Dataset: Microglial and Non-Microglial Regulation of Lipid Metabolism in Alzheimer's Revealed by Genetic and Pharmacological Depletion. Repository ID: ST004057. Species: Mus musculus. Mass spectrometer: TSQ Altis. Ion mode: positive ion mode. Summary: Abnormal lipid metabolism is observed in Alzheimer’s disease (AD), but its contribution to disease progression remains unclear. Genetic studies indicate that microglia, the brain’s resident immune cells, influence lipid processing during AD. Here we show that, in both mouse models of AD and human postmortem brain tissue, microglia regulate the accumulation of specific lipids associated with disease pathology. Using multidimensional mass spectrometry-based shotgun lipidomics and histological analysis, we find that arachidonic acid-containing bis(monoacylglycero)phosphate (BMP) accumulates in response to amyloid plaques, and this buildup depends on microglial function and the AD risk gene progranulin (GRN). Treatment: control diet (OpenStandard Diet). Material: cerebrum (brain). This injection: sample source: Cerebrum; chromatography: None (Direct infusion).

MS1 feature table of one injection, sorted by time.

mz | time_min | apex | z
745.5 | 0.07 | 3.9e5 | -
719.1 | 0.07 | 3.0e5 | -
617.1 | 0.08 | 2.7e5 | -
917.3 | 0.08 | 2.5e5 | -
958.6 | 0.08 | 2.4e5 | -
923.9 | 0.10 | 2.3e5 | -
662.2 | 0.10 | 2.1e5 | -
939.2 | 0.12 | 2.4e5 | -
598.4 | 0.12 | 2.3e5 | -
955.9 | 0.12 | 2.1e5 | -
712.8 | 0.13 | 2.2e5 | -
926.4 | 0.13 | 2.2e5 | -
593.6 | 0.15 | 2.7e5 | -
720.6 | 0.15 | 2.6e5 | -
687.8 | 0.15 | 2.2e5 | -
614.6 | 0.15 | 2.2e5 | -
977.4 | 0.15 | 2.1e5 | 1
730.7 | 0.17 | 3.6e5 | -
623.5 | 0.17 | 2.8e5 | -
920.7 | 0.17 | 2.5e5 | -
829.5 | 0.18 | 3.1e5 | -
915.1 | 0.18 | 2.6e5 | -
903.8 | 0.18 | 2.5e5 | 1
896.2 | 0.18 | 2.5e5 | -
984.5 | 0.18 | 2.4e5 | 1
920.0 | 0.18 | 2.4e5 | -
676.0 | 0.18 | 2.3e5 | -
929.8 | 0.18 | 2.3e5 | -
597.7 | 0.18 | 2.2e5 | -
826.6 | 0.20 | 3.1e5 | -
898.0 | 0.20 | 3.0e5 | -
851.8 | 0.20 | 2.9e5 | -
670.6 | 0.20 | 2.7e5 | -
893.8 | 0.20 | 2.4e5 | -
891.7 | 0.20 | 2.2e5 | -
993.2 | 0.20 | 2.2e5 | 1
974.0 | 0.20 | 2.2e5 | -
930.1 | 0.20 | 2.1e5 | -
854.3 | 0.22 | 3.2e5 | -
900.3 | 0.22 | 2.6e5 | -
909.5 | 0.22 | 2.6e5 | -
613.7 | 0.22 | 2.5e5 | -
978.8 | 0.22 | 2.2e5 | -
705.8 | 0.22 | 2.1e5 | -
553.4 | 0.22 | 2.1e5 | -
724.8 | 0.23 | 3.3e5 | -
732.2 | 0.23 | 3.1e5 | 1
948.5 | 0.23 | 2.7e5 | -
868.6 | 0.23 | 2.7e5 | -
825.7 | 0.23 | 2.4e5 | -
905.2 | 0.23 | 2.4e5 | -
727.9 | 0.23 | 2.4e5 | 1
872.4 | 0.23 | 2.3e5 | -
933.7 | 0.23 | 2.3e5 | 1
928.7 | 0.23 | 2.2e5 | -
585.5 | 0.23 | 2.2e5 | -
671.4 | 0.23 | 2.1e5 | -
575.6 | 0.23 | 2.1e5 | -
968.9 | 0.23 | 2.1e5 | -
942.8 | 0.25 | 2.8e5 | -
859.5 | 0.25 | 2.6e5 | -
867.0 | 0.25 | 2.4e5 | -
909.0 | 0.25 | 2.3e5 | -
703.8 | 0.25 | 2.2e5 | -
687.4 | 0.25 | 2.1e5 | -
913.9 | 0.27 | 4.1e5 | -
583.4 | 0.27 | 3.1e5 | -
673.0 | 0.27 | 2.8e5 | -
916.0 | 0.27 | 2.7e5 | -
940.7 | 0.27 | 2.3e5 | -
893.3 | 0.27 | 2.2e5 | -
882.3 | 0.27 | 2.2e5 | -
550.6 | 0.27 | 2.1e5 | -
723.5 | 0.28 | 6.3e5 | -
778.8 | 0.28 | 4.7e5 | -
653.6 | 0.28 | 3.2e5 | -
883.7 | 0.28 | 2.7e5 | -
730.2 | 0.28 | 2.7e5 | -
612.9 | 0.28 | 2.2e5 | -
651.7 | 0.28 | 2.2e5 | -
657.7 | 0.28 | 2.1e5 | -
889.9 | 0.28 | 2.1e5 | 1
869.8 | 0.28 | 2.1e5 | -
980.5 | 0.30 | 2.6e5 | -
617.2 | 0.32 | 2.5e5 | -
775.5 | 0.35 | 3.2e5 | -
711.1 | 0.35 | 2.1e5 | -
777.0 | 0.38 | 2.7e5 | -
779.6 | 0.45 | 2.6e5 | -
838.7 | 0.47 | 2.1e5 | -
791.7 | 0.48 | 3.1e5 | -
647.2 | 0.53 | 2.6e5 | 1
781.7 | 5.02 | 6.2e5 | -
939.0 | 5.02 | 2.2e5 | -
779.6 | 5.04 | 7.5e5 | -
778.7 | 5.04 | 5.7e5 | -
750.4 | 5.04 | 5.6e5 | -
786.6 | 5.04 | 5.5e5 | -
822.6 | 5.04 | 5.5e5 | -
710.5 | 5.04 | 4.2e5 | 1
